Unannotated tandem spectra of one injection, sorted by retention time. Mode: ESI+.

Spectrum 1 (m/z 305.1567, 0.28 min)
FAINT [0-15%]	233.1492; 212.2349; 206.9772; 303.1759; 146.9913; 165.0068; 303.1357; 248.9704; 245.1406
MODERATE [15-50%]	170.9540; 188.9654; 152.9430
INTENSE [50-100%]	305.1579

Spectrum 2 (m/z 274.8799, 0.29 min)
FAINT [0-15%]	273.1305; 256.2658; 196.8646; 198.8575; 176.1463
INTENSE [50-100%]	273.1675

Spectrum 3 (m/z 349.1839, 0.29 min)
FAINT [0-15%]	190.8501; 208.8599; 226.0334; 174.9463; 347.1809
MODERATE [15-50%]	177.0497; 269.1360
INTENSE [50-100%]	349.1836

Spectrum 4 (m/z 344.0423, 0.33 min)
FAINT [0-15%]	152.0364; 266.0281; 248.0612; 190.0112; 286.0353; 207.0285; 266.0733; 225.0386; 230.0534; 248.9683; 268.0276; 206.9732; 230.9589; 244.0423; 208.9739; 250.9623; 249.0991; 189.0641; 207.0633
MODERATE [15-50%]	188.0575; 226.0330; 188.0138; 170.0471; 242.0466; 284.0396; 154.9413; 190.9621; 172.9509; 269.1343; 208.0204
INTENSE [50-100%]	224.0352; 152.9438; 170.9542; 188.9654; 206.0248; 206.0687

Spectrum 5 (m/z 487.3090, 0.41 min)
FAINT [0-15%]	373.2754; 245.1521; 227.1785; 159.1162; 145.0998; 291.1117; 213.1638; 337.2526; 247.1693; 227.1432; 199.1498; 147.1168; 357.2689; 269.1353; 241.1931; 259.1674; 161.1316; 255.2118; 273.1024; 215.1799; 261.1849; 273.1813; 254.2045; 175.1464; 374.2755
MODERATE [15-50%]	356.2669
INTENSE [50-100%]	355.2635

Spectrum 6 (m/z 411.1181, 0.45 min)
FAINT [0-15%]	292.1134; 333.0826; 217.0773; 309.1258; 351.1128; 307.1161; 333.1801; 333.1290; 245.1534; 152.9914; 237.0831; 275.0732; 257.0424; 298.0879
MODERATE [15-50%]	255.0914
INTENSE [50-100%]	291.1110; 273.0999

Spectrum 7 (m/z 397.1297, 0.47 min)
FAINT [0-15%]	277.1269; 321.1239; 259.0630; 299.1134; 317.1309; 276.1193; 335.1374; 258.1116; 240.1090; 259.0978; 278.1229; 152.9887; 338.1208
MODERATE [15-50%]	337.1263; 275.1174; 320.1184; 257.1219; 239.1078
INTENSE [50-100%]	319.1169

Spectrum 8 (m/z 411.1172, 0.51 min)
FAINT [0-15%]	292.1138; 351.1143; 274.1027; 275.1127; 310.1240; 333.0842; 237.0734; 271.0582; 316.1200; 289.0958; 334.0856; 309.1212; 217.0756; 256.0875; 293.1090
MODERATE [15-50%]	255.0900
INTENSE [50-100%]	291.1113; 273.0995

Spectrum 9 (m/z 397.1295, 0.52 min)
FAINT [0-15%]	337.1289; 320.1147; 335.1384; 276.1337; 239.1064; 321.1145; 336.1387; 259.0622; 317.1155; 277.1209; 221.1005; 258.1247; 278.1413; 245.1263; 263.1211; 235.0806; 300.1241; 299.1053; 318.1285; 339.1542
MODERATE [15-50%]	275.1179; 257.1192
INTENSE [50-100%]	319.1160

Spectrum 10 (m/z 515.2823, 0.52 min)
FAINT [0-15%]	155.0682; 266.1738; 267.1185; 275.1201; 257.1059; 289.0716; 271.1412
MODERATE [15-50%]	270.1396
INTENSE [50-100%]	269.1362

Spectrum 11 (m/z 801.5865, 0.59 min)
FAINT [0-15%]	357.2753; 337.2493; 374.2762; 245.1558; 411.2299; 358.2838
MODERATE [15-50%]	373.2766; 356.2650
INTENSE [50-100%]	355.2650

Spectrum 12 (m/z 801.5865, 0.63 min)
FAINT [0-15%]	358.2820; 337.2557; 245.1583
MODERATE [15-50%]	356.2661; 357.2786; 374.2751
INTENSE [50-100%]	355.2642; 373.2731

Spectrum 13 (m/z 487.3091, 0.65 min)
FAINT [0-15%]	373.2724; 245.1538; 337.2545; 147.1164; 145.1010; 159.1160; 213.1622; 227.1770; 374.2791; 199.1488; 227.1448; 319.2404; 207.1392; 357.2714; 259.1692; 161.1312; 254.2017; 261.1854; 241.1971; 221.1510
MODERATE [15-50%]	356.2670
INTENSE [50-100%]	355.2645

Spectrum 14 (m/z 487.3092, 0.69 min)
FAINT [0-15%]	373.2756; 245.1535; 337.2513; 213.1631; 199.1496; 261.1842; 159.1161; 357.2702; 145.1015; 254.2052; 319.2427; 147.1179; 241.1931; 259.1695; 227.1443; 227.1837; 175.1485; 247.1723; 374.2794; 313.2194
MODERATE [15-50%]	356.2679
INTENSE [50-100%]	355.2635

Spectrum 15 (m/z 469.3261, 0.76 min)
FAINT [0-15%]	275.1154; 245.1517; 347.2100; 213.1579; 199.1449; 227.1404; 257.1135; 267.1151; 247.1677; 358.2844; 313.1480; 313.2234; 374.2787; 159.1141; 465.2517; 171.1213; 273.1884; 209.0794; 254.2070
MODERATE [15-50%]	357.2746; 356.2655
INTENSE [50-100%]	355.2613

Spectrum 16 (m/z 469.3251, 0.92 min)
FAINT [0-15%]	245.1547; 373.2698; 374.2723; 357.2843; 329.2020; 213.1663; 173.1304; 147.1150; 319.2448; 159.1173; 465.2494; 337.2516; 214.1614; 227.1801; 161.1283; 254.2007; 158.1034; 273.1913; 235.1702; 227.1421
MODERATE [15-50%]	356.2670
INTENSE [50-100%]	355.2633

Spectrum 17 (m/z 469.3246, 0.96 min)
FAINT [0-15%]	357.2742; 245.1522; 329.2017; 159.1156; 431.2705; 447.2421; 193.1191; 373.2725; 409.2151; 337.2507; 465.2543; 227.1797; 227.1410; 161.1297; 199.1454; 149.1316; 259.1723; 429.2276; 187.1495; 229.1903
MODERATE [15-50%]	356.2668
INTENSE [50-100%]	355.2635

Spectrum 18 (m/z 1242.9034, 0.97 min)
FAINT [0-15%]	819.5872; 431.2773; 356.2679; 428.3287; 799.5769; 392.2888; 800.5665; 839.5646; 835.6118; 834.6108; 432.2802; 781.5667; 801.5734; 375.2806
MODERATE [15-50%]	817.5833; 355.2634; 427.3244; 818.5826; 374.2780; 391.2845
INTENSE [50-100%]	426.3216; 373.2733

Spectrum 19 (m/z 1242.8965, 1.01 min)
FAINT [0-15%]	431.2786; 391.2841; 356.2650; 799.5693; 800.5760; 819.5897; 834.6062; 835.6060; 428.3291; 392.2892; 839.5568; 409.2914; 357.2684
MODERATE [15-50%]	817.5838; 355.2626; 427.3261; 374.2770; 818.5870
INTENSE [50-100%]	426.3213; 373.2737

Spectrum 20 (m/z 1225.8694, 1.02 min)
FAINT [0-15%]	356.2701; 391.2857; 818.5814; 800.5712; 799.5743; 781.5565; 375.2802; 423.2137
MODERATE [15-50%]	355.2640; 374.2772; 817.5912
INTENSE [50-100%]	373.2735

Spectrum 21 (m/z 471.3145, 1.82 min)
FAINT [0-15%]	221.1541; 149.1332; 215.1784; 313.1429; 161.1320; 175.1504; 147.1157; 167.1062; 321.2617; 247.1699; 243.2169; 201.1623; 275.1936; 187.1482; 163.1461; 193.1243; 235.1660; 261.1819; 282.1271; 189.1592; 153.0889; 359.2823; 229.1908; 301.2128; 177.1241
MODERATE [15-50%]	358.2801; 195.1363
INTENSE [50-100%]	357.2796

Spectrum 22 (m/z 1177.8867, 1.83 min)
FAINT [0-15%]	375.2901; 359.2834; 339.2672; 376.2938; 785.5926
MODERATE [15-50%]	358.2824
INTENSE [50-100%]	357.2789

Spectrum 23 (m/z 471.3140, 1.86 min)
FAINT [0-15%]	149.1332; 195.1375; 175.1463; 189.1618; 229.1959; 181.1221; 215.1769; 147.1155; 193.1226; 221.1527; 359.2878; 163.1450; 203.1785; 313.1384; 187.1470; 207.1372; 211.1447; 321.2606; 167.1030; 257.2269; 243.2080; 261.1859; 247.1734; 191.1450; 159.1159; 335.1636; 289.2178; 295.1267; 339.2688; 256.2175; 276.2051; 231.1777
MODERATE [15-50%]	358.2838; 275.2032; 161.1328
INTENSE [50-100%]	357.2792

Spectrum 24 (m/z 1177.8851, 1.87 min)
FAINT [0-15%]	375.2915; 339.2701; 359.2855
MODERATE [15-50%]	358.2820
INTENSE [50-100%]	357.2787

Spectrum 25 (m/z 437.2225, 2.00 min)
FAINT [0-15%]	263.1842; 319.2154; 315.1837; 300.2096; 378.2245; 360.2050; 302.2112; 333.1969; 301.2025; 295.1162
MODERATE [15-50%]	299.2081; 377.2190; 359.2084; 361.2072; 318.2220; 380.2141; 281.1949
INTENSE [50-100%]	379.2096; 317.2164

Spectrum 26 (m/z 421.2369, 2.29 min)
FAINT [0-15%]	421.2346; 152.0612; 247.0531; 229.0421; 233.0345; 228.0917; 343.1002; 165.0679; 251.0440; 266.0735; 167.0811; 265.0595; 166.0746; 209.0723; 277.1234; 243.1153
MODERATE [15-50%]	342.0958
INTENSE [50-100%]	341.0938

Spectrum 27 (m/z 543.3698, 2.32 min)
FAINT [0-15%]	225.1633; 213.1656; 355.2669; 319.2392; 430.3416; 227.1416; 149.1311; 175.1450; 211.1496; 389.2055; 227.1750; 329.2018; 311.1935
MODERATE [15-50%]	412.3296; 429.3388; 337.2488
INTENSE [50-100%]	411.3246

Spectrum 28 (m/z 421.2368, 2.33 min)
FAINT [0-15%]	421.2387; 247.0500; 152.0586; 233.0363; 265.0602; 165.0705; 393.2234; 248.0537; 167.0825; 343.1007; 329.2031; 166.0749; 228.0933; 403.2299; 229.0440; 277.1215; 251.0490; 234.0384; 159.0042; 355.2077; 153.0652
MODERATE [15-50%]	342.0976
INTENSE [50-100%]	341.0935

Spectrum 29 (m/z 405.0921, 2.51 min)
FAINT [0-15%]	233.0359; 153.0689; 251.0491; 152.0614; 229.1000; 215.0229; 329.0859; 228.0937; 234.0387
MODERATE [15-50%]	328.0829
INTENSE [50-100%]	327.0779

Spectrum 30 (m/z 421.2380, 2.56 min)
FAINT [0-15%]	247.0521; 421.2369; 265.0635; 152.0614; 343.1028; 167.0824; 165.0683; 251.0471; 153.0620
MODERATE [15-50%]	342.0972
INTENSE [50-100%]	341.0942

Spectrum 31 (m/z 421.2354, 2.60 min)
FAINT [0-15%]	421.2349; 247.0544; 152.0638; 343.1007; 167.0848; 265.0602; 419.2750; 228.0887; 248.0560; 251.0442; 233.0398
MODERATE [15-50%]	342.0987
INTENSE [50-100%]	341.0937

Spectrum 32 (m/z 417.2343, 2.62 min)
FAINT [0-15%]	337.2067; 342.0964; 247.0526; 355.2154; 167.0829; 339.2185; 152.0590; 251.0447; 265.0648; 165.0686; 259.1219; 228.0914; 355.1100; 319.1951; 153.0682; 357.2291; 303.2344; 166.0779
INTENSE [50-100%]	341.0938

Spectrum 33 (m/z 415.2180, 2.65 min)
FAINT [0-15%]	339.2216; 319.1951; 259.1216; 247.0496; 321.2405; 357.2327; 241.1086; 356.1136; 265.0632; 165.0698; 228.0932; 338.2100; 152.0645; 375.2367; 321.2093; 373.2261; 377.0894
MODERATE [15-50%]	355.1071; 355.2168; 337.2077
INTENSE [50-100%]	341.0942

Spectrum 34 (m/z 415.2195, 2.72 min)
FAINT [0-15%]	357.2269; 259.1208; 319.1950; 247.0531; 321.2074; 321.2401; 167.0832; 152.0607; 375.2462; 165.0685; 265.0697; 342.0942; 228.0939; 241.1154; 166.0789; 322.2003
MODERATE [15-50%]	337.2068; 339.2239; 355.1082; 355.2184
INTENSE [50-100%]	341.0934

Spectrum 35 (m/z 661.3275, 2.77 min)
FAINT [0-15%]	367.2482; 362.2353; 364.0773; 365.2263; 323.2514; 359.2154; 360.2215; 355.2126; 319.2227; 323.1506; 379.2261; 363.2466; 337.2030; 339.2356; 381.2221; 363.2260; 365.1357; 343.2166; 380.2271; 321.1273; 341.2104; 363.1951; 382.2564; 321.1685; 305.1702
MODERATE [15-50%]	361.2354; 363.0771; 322.2435
INTENSE [50-100%]	321.2406

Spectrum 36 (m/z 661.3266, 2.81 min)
FAINT [0-15%]	367.2465; 364.0764; 362.2367; 365.2287; 223.1300; 323.2497; 360.2209; 359.2195; 363.2465; 381.2257; 355.2203; 365.1497; 339.2390; 323.1441
MODERATE [15-50%]	363.0756; 361.2331; 322.2428
INTENSE [50-100%]	321.2398

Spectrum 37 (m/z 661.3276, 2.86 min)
FAINT [0-15%]	322.2419; 345.2396; 341.2092; 355.2143; 323.1462; 381.2393; 397.2259; 339.2137; 359.2148; 337.1859; 324.2559; 341.0940; 357.2268; 355.2608; 375.2393; 223.1294; 319.2278; 321.1671; 325.1999; 362.2369; 365.2296; 339.1403; 325.1573; 367.2198; 380.2181; 305.2400; 363.2543; 337.2317; 321.1380; 341.2533; 363.2215
MODERATE [15-50%]	364.0791; 323.2554; 361.2325
INTENSE [50-100%]	321.2402; 363.0767

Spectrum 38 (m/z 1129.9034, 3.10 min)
FAINT [0-15%]	341.2842; 263.2017; 223.1693; 361.3011; 209.1523; 323.2738; 149.1308; 195.1369; 163.1484; 249.1895; 245.2274; 169.1207; 177.1630; 342.2859; 324.2785; 277.2147
MODERATE [15-50%]	360.2982
INTENSE [50-100%]	359.2940

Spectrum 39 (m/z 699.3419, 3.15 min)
FAINT [0-15%]	379.2456; 377.0905; 377.2650; 343.2231; 381.2620; 223.1303; 359.2184; 395.1907; 377.1753; 347.2491; 333.2008; 378.0949; 378.2794; 360.2198
MODERATE [15-50%]	346.2427
INTENSE [50-100%]	345.2396

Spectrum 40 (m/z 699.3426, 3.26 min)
FAINT [0-15%]	381.2551; 346.2434; 379.2473; 223.1292; 375.2490; 378.2707; 377.1796; 379.2057; 397.2235; 305.2517; 367.2352; 380.2545; 379.1693; 377.0957; 343.2256; 353.2316; 306.2483; 396.1905; 283.2635; 381.2996; 363.2401; 209.1147; 375.2138; 378.2181; 355.1950; 181.0828; 378.1923; 381.1881; 377.2284; 625.5093; 197.0813; 361.2321; 265.2490
MODERATE [15-50%]	377.2663; 395.1930
INTENSE [50-100%]	345.2393

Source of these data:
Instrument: maXis
Study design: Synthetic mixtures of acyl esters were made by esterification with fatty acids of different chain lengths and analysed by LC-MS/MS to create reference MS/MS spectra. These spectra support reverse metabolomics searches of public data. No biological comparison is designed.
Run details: material: synthetic acyl ester mixture with fatty acid C20:1; method: LC-MS/MS, maXis Q-ToF, positive mode; run type: standard
Data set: Synthetic mixtures of acyl esters
Repository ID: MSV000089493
